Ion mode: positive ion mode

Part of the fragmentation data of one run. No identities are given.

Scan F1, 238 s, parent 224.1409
91.0544 <67>
93.0691 <30>
93.1097 <5>
96.0439 <6>
100.0531 <6>
103.0582 <6>
119.0544 <16>
121.0680 <48>
130.0524 <5>
130.0629 <6>
135.0381 <7>
136.9536 <7>
157.0540 <6>
165.0520 <100>
165.0850 <5>
166.0501 <13>
166.0590 <11>
178.0641 <5>
179.1546 <7>
186.0823 <7>
205.0877 <5>
222.1057 <6>
224.1398 <12>

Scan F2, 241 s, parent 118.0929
71.9796 <53>
83.9297 <73>
83.9395 <50>
90.8940 <63>
97.9542 <50>
104.0567 <100>
105.0350 <60>
109.8907 <40>

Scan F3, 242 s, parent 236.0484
78.9936 <22>
89.9406 <18>
90.0451 <18>
117.9661 <21>
120.0251 <18>
125.0013 <44>
130.0716 <20>
131.0039 <17>
132.9577 <19>
132.9789 <25>
134.9972 <20>
135.9397 <25>
144.0552 <18>
148.9859 <20>
153.0000 <20>
158.9741 <24>
165.1223 <20>
170.0727 <16>
172.0087 <21>
174.9707 <20>
175.0233 <30>
176.9843 <100>
177.0238 <19>
179.0641 <26>
193.0274 <36>
194.0787 <18>
194.9959 <33>
219.0568 <20>

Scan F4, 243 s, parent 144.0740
84.9566 <6>
90.9130 <7>
98.0590 <100>
98.1088 <4>
99.0610 <16>
102.9494 <8>
114.8807 <6>
115.8986 <5>
130.9653 <7>

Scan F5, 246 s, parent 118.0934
80.9704 <48>
88.9301 <100>
91.0561 <93>
108.9891 <44>
115.8953 <44>
115.9662 <89>

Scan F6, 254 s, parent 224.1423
77.0367 <13>
91.0534 <56>
92.0600 <8>
93.0687 <31>
93.1200 <5>
103.0548 <13>
103.0722 <5>
107.0940 <5>
119.0499 <7>
120.0570 <6>
120.0972 <6>
121.0636 <47>
122.0698 <6>
136.0415 <5>
141.0123 <5>
149.0251 <6>
153.0038 <5>
159.9720 <5>
163.0360 <9>
165.0558 <100>
166.0564 <17>
167.0597 <6>
175.1084 <5>
178.1009 <6>
181.2032 <5>
209.0152 <5>
209.1281 <4>
222.1134 <6>

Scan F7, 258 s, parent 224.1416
77.0395 <22>
78.0427 <5>
79.0555 <12>
91.0539 <58>
92.0627 <17>
93.0698 <66>
94.0749 <21>
95.0537 <6>
102.0459 <6>
103.0535 <10>
119.0534 <10>
121.0251 <5>
121.0651 <76>
135.0447 <9>
139.0540 <5>
162.0816 <5>
163.0389 <10>
165.0556 <100>
165.0698 <24>
165.1105 <9>
166.0602 <20>
166.0786 <8>
177.0666 <6>
181.1250 <6>
207.0391 <6>
208.0668 <6>
209.1276 <28>
210.1344 <6>

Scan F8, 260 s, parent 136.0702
88.0948 <24>
91.0532 <54>
92.0213 <54>
93.0285 <56>
96.0350 <61>
105.0382 <69>
107.0370 <69>
109.0482 <48>
109.0706 <50>
119.0352 <93>
119.0441 <100>

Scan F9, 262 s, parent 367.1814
88.9489 <24>
108.0434 <28>
110.0753 <21>
136.0604 <81>
150.0997 <23>
171.0224 <23>
178.0355 <22>
189.1226 <25>
191.0897 <22>
192.9841 <23>
196.9728 <23>
207.9896 <60>
208.0028 <61>
218.0746 <27>
226.0026 <80>
226.0172 <22>
237.9965 <35>
250.0040 <42>
257.9942 <22>
266.9120 <23>
281.0190 <23>
291.0053 <44>
291.1608 <23>
310.8788 <27>
327.6750 <24>
340.0372 <100>
341.0518 <23>
359.0456 <23>

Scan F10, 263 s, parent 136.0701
94.0248 <10>
94.0382 <7>
96.0320 <11>
97.0065 <9>
105.0397 <10>
109.0482 <14>
114.0454 <10>
119.0347 <100>
119.0694 <10>

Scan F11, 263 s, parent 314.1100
97.0278 <30>
136.0612 <100>
164.0567 <16>
178.0710 <4>
296.0834 <11>

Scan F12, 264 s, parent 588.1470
137.0611 <19>
163.0555 <20>
191.9944 <17>
196.0200 <17>
202.1041 <18>
207.9895 <46>
226.0023 <48>
235.9863 <20>
249.9874 <31>
250.0003 <58>
250.1181 <17>
253.9954 <28>
262.0111 <21>
268.1009 <38>
275.0081 <19>
280.0396 <17>
339.0366 <35>
340.0287 <100>
340.0461 <26>
341.0304 <22>
357.0346 <55>
363.0478 <44>
381.0359 <28>
453.0555 <36>
453.0732 <34>
453.8142 <19>
457.0746 <31>
588.1511 <20>

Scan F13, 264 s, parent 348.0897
84.0798 <17>
97.0291 <22>
108.9571 <12>
109.0514 <20>
124.0379 <18>
127.0412 <18>
128.0705 <24>
136.0627 <100>
157.0885 <18>
162.9695 <17>
178.0723 <15>
188.9647 <25>
201.0087 <25>
217.0608 <18>
228.9378 <18>
243.9898 <13>
246.0025 <17>
263.0744 <15>
266.8170 <13>
269.1124 <18>
282.8698 <20>
290.1013 <20>
290.8945 <14>
296.8963 <17>
302.9301 <20>
303.2526 <16>
311.0786 <20>
315.9929 <18>

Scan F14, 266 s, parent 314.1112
97.0279 <23>
119.0359 <5>
136.0620 <100>
137.0467 <6>
137.0669 <5>
164.0573 <10>
179.0359 <5>
296.0789 <6>

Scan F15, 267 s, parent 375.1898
128.0664 <13>
130.0455 <13>
136.0624 <17>
138.0612 <13>
147.0657 <13>
152.0358 <14>
156.0785 <34>
157.0856 <17>
167.0715 <22>
182.0842 <20>
183.0909 <100>
183.1092 <23>
185.0126 <13>
185.1043 <19>
186.0865 <14>
186.1125 <25>
202.1302 <14>
212.0939 <13>
232.0335 <16>
252.0587 <13>
275.8872 <14>
314.0855 <14>
314.2239 <13>
330.0959 <15>
331.1648 <13>
331.2205 <14>
344.1715 <14>
357.1713 <14>

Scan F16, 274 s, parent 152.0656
90.9013 <9>
107.0348 <19>
109.0466 <11>
109.0610 <7>
110.0339 <100>
111.0460 <11>
112.0370 <11>
113.9850 <6>
122.0292 <9>
128.0463 <42>
135.0293 <68>
135.0452 <11>
136.0316 <18>
141.0705 <12>

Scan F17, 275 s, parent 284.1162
110.0337 <7>
135.0304 <12>
152.0567 <100>
153.0408 <20>
153.0594 <11>

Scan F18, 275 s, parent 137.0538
72.0484 <6>
75.9259 <9>
82.0387 <10>
94.0401 <37>
107.0481 <9>
109.0546 <10>
109.9228 <7>
109.9934 <8>
110.0338 <100>
110.0657 <13>
111.0395 <13>
114.9693 <6>
119.0329 <61>
120.0402 <15>
126.0606 <19>
135.0274 <11>

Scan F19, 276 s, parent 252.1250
84.0427 <39>
109.0530 <11>
113.0162 <11>
114.0520 <11>
130.0506 <26>
133.0947 <16>
136.0616 <100>
136.0791 <37>
138.0162 <11>
146.0427 <11>
147.0731 <14>
149.0961 <14>
150.0528 <18>
163.0312 <15>
165.0546 <16>
168.0803 <11>
173.1006 <13>
182.0582 <19>
182.0747 <14>
184.0519 <14>
189.0384 <14>
193.0823 <19>
195.0161 <11>
207.9830 <12>
208.0447 <38>
217.1104 <11>
232.0848 <11>
250.1012 <13>

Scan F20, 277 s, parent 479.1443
98.0603 <19>
99.0054 <20>
144.0295 <19>
162.0192 <23>
164.0560 <19>
190.0564 <20>
209.9414 <21>
214.1007 <19>
244.0783 <36>
299.1241 <19>
303.9941 <22>
305.0940 <38>
307.0579 <22>
309.1188 <19>
321.9833 <21>
333.0618 <20>
340.9670 <23>
376.9995 <23>
387.9736 <34>
405.1133 <39>
407.0832 <24>
415.1006 <100>
415.1866 <36>
433.1066 <43>
436.2280 <24>
440.1149 <20>
443.0972 <32>
467.2171 <20>

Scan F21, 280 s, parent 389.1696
114.0961 <18>
115.0556 <20>
125.0767 <15>
130.0498 <21>
138.0882 <14>
146.0927 <14>
149.0215 <42>
162.0231 <14>
169.0764 <26>
169.1039 <14>
170.0817 <19>
171.0929 <32>
185.0730 <14>
186.1053 <15>
201.0934 <21>
208.0779 <15>
216.0809 <16>
226.0655 <15>
243.0939 <16>
251.9688 <15>
260.1059 <100>
261.1116 <17>
288.8459 <16>
293.1547 <20>
308.1479 <15>
327.1430 <21>
332.1489 <15>
354.0479 <18>

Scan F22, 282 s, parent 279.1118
90.9443 <12>
116.9649 <8>
118.9417 <15>
130.9817 <16>
135.9454 <11>
148.9926 <14>
149.0236 <75>
150.0266 <9>
153.9557 <34>
154.9629 <9>
158.9724 <32>
162.9687 <12>
169.0920 <8>
173.0534 <10>
176.9848 <100>
178.9850 <12>
178.9991 <23>
187.0840 <9>
191.0665 <9>
194.9954 <21>
197.0063 <17>
201.0505 <13>
202.9969 <16>
205.0104 <15>
219.0605 <15>
236.0424 <15>
238.0509 <9>
254.0867 <8>

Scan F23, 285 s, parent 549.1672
84.0447 <25>
97.0277 <100>
112.0521 <34>
137.0683 <24>
181.0508 <21>
192.1026 <20>
226.0826 <44>
256.8988 <22>
299.0393 <19>
309.0600 <45>
322.8959 <23>
324.0550 <20>
325.9952 <20>
327.0374 <44>
327.0519 <55>
331.0701 <20>
342.0590 <23>
348.1161 <25>
375.9777 <22>
410.9128 <21>
438.0925 <97>
440.0957 <21>
445.8641 <27>
478.5419 <22>
485.9645 <22>
486.5924 <19>
515.0585 <21>
529.1597 <28>

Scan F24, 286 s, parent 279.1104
84.0447 <47>
100.0229 <15>
102.9463 <11>
118.9430 <17>
128.0169 <21>
130.0480 <28>
135.9421 <16>
135.9514 <15>
149.0224 <92>
153.9571 <17>
156.0112 <100>
158.9734 <14>
162.9683 <16>
164.0180 <28>
165.0320 <11>
167.0015 <11>
176.9823 <90>
178.9977 <30>
182.0234 <19>
194.9935 <39>
197.0083 <16>
197.0123 <12>
203.0007 <14>
204.0036 <12>
205.0396 <11>
219.0571 <41>
219.0729 <14>
222.0188 <13>

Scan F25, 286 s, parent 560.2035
138.0522 <8>
139.1299 <8>
156.0134 <87>
156.0408 <8>
157.0126 <11>
164.0193 <12>
177.0646 <8>
182.0337 <23>
183.0295 <11>
186.0406 <8>
199.0741 <23>
210.0282 <19>
222.0237 <15>
236.1651 <8>
269.0520 <22>
294.0859 <8>
302.0810 <27>
350.2530 <8>
356.0815 <12>
356.0974 <16>
390.4694 <8>
429.0956 <19>
431.1223 <100>
484.4640 <10>
485.1381 <8>
503.1969 <12>
542.1550 <37>
543.1592 <11>

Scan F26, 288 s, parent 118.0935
71.2373 <18>
79.3818 <13>
100.7633 <24>
106.3507 <15>
109.1554 <12>
111.5967 <16>
118.0961 <100>

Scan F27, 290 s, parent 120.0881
91.0540 <19>
93.0707 <8>
103.0544 <100>
104.0558 <5>
105.0442 <4>

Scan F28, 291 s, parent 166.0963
91.0541 <9>
93.0696 <5>
103.0541 <36>
104.0576 <4>
107.0493 <4>
120.0810 <100>
121.0842 <15>

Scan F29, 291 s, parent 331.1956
103.0543 <22>
120.0804 <100>
121.0837 <6>
144.0807 <4>
158.0980 <6>
166.0866 <89>
185.1088 <8>
186.1120 <21>
187.1212 <5>
286.1538 <7>
313.1608 <5>

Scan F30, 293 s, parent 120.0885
91.0546 <22>
93.0708 <10>
102.0468 <5>
103.0541 <100>
104.0577 <12>
